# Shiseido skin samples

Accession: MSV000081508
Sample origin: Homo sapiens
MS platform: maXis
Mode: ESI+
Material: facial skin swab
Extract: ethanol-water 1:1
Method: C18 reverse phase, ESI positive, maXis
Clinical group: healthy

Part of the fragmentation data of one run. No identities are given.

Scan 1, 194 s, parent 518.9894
495.2467:100 507.4982:24 496.2465:24 461.2809:23 490.3600:19 451.2165:19 407.6952:17 342.9120:17 447.9909:17 495.7462:17 342.8089:16 356.0391:16 473.9542:16 354.1696:15 487.2545:15 517.0089:15 458.3118:15 484.2604:15 193.0137:15 329.0571:14 359.1352:14 451.4904:14

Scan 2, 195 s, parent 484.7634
476.2649:100 476.7754:86 107.0675:59 402.1357:55 434.3348:51 177.1116:47 447.0060:46 423.2422:45 475.1792:43 336.8890:41 175.1143:39 320.8541:38 348.0157:38 477.2852:38 483.2109:38 354.7173:38 446.8629:37 303.0536:36 93.0349:36 201.0078:35 462.7356:35 133.0889:34

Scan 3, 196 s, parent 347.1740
345.1726:100 137.0608:93 104.0757:89 233.0827:88 181.0464:76 297.8965:52 329.1035:44 326.0960:39 336.6895:38 344.6783:38 331.0309:37 331.1920:36 194.9401:35 125.0949:33 210.1180:32 307.9029:31 226.1477:31 269.0551:29 164.0821:28 163.0767:25 295.1829:25 326.9142:25

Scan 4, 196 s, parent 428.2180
243.1471:100 425.7783:60 423.0400:48 417.2253:47 336.0812:44 310.1343:43 331.0464:40 209.1138:39 234.0754:39 326.9208:38 199.0567:38 177.1126:36 251.1649:33 330.8382:32 289.0877:27 289.1552:26 373.4308:25 404.8567:25 385.8921:24 235.0148:24 273.0307:23 285.0597:22

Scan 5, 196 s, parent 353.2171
181.0464:100 351.2147:89 335.2193:76 161.0157:69 314.2110:49 238.1114:48 289.0698:47 277.0932:47 331.0648:44 351.3419:43 101.0594:42 252.9267:41 196.9817:41 269.0296:40 295.0494:40 189.0081:38 343.0782:38 268.9543:35 201.1265:35 219.0777:34 237.1117:33 337.0987:32

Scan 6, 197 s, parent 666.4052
649.3956:100 233.0767:69 103.0722:56 234.0802:51 364.1008:34 338.0808:30 645.1231:30 538.4476:29 650.3966:25 489.0778:25 609.7444:24 178.1228:24 177.1065:23 664.5947:23 132.0687:23 650.4231:23 466.0857:22 527.4783:20 574.8019:20 543.1527:19 563.6965:19 223.1363:18

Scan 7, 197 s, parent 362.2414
243.1566:100 181.0486:50 341.0442:35 263.1777:34 300.8831:34 291.0404:28 286.1182:26 345.1566:24 229.1379:24 245.1721:23 273.8644:22 209.0449:22 217.1087:22 105.0307:20 224.1973:19 199.1224:18 302.8903:18 360.2484:18 287.0551:17 335.2042:17 253.7809:14 347.3132:13

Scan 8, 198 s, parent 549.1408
488.3195:100 526.9945:71 428.9708:69 321.9289:69 546.0504:60 451.8655:56 341.2334:55 436.4608:54 339.3003:54 527.1689:52 489.3262:50 215.1244:48 221.0348:47 334.0620:47 535.5197:44 199.1112:43 295.1548:43 527.5293:42 509.4896:42 337.2024:41 429.2627:41 199.1770:39

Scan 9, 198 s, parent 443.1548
233.0778:100 440.2406:14 322.6740:12 406.7058:12 441.2459:12 383.1769:11 290.9741:11 413.8655:11 332.1708:11 256.1214:10 399.3048:10 324.9391:10 196.0674:9 441.1985:9 196.0892:9 363.1060:9 265.1665:9 338.0547:9 202.1010:8 177.1159:7 394.0306:7 410.0058:7

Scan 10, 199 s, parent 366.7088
103.0752:100 358.2030:71 365.1904:39 232.1302:39 189.0370:33 147.1010:31 234.0809:24 203.0959:24 344.6801:23 89.0597:22 125.0629:22 233.0642:22 104.0783:21 218.1082:21 178.1128:21 277.0982:21 337.0390:21 152.0667:20 167.0696:20 239.1322:19 221.1369:18 105.0758:18

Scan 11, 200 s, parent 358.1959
103.0747:100 133.0842:71 89.0588:49 147.0996:25 177.1103:25 155.0991:19 221.1393:19 148.1081:18 104.0756:17 181.0491:16 188.1040:15 283.1695:15 151.0869:14 182.1006:12 338.9108:12 332.8574:12 276.8300:11 356.2265:11 340.8646:11 134.0876:10 181.1255:10 230.9839:9

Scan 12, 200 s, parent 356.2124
103.0758:100 89.0591:42 177.1061:42 133.0821:28 147.1030:19 265.1677:18 239.1433:18 327.2270:17 173.0954:16 210.1138:16 188.0985:16 354.1760:15 191.1255:14 175.0916:13 181.0526:13 300.1653:13 227.1014:12 283.0751:12 354.2340:12 242.8687:11 297.8965:11 261.1151:10
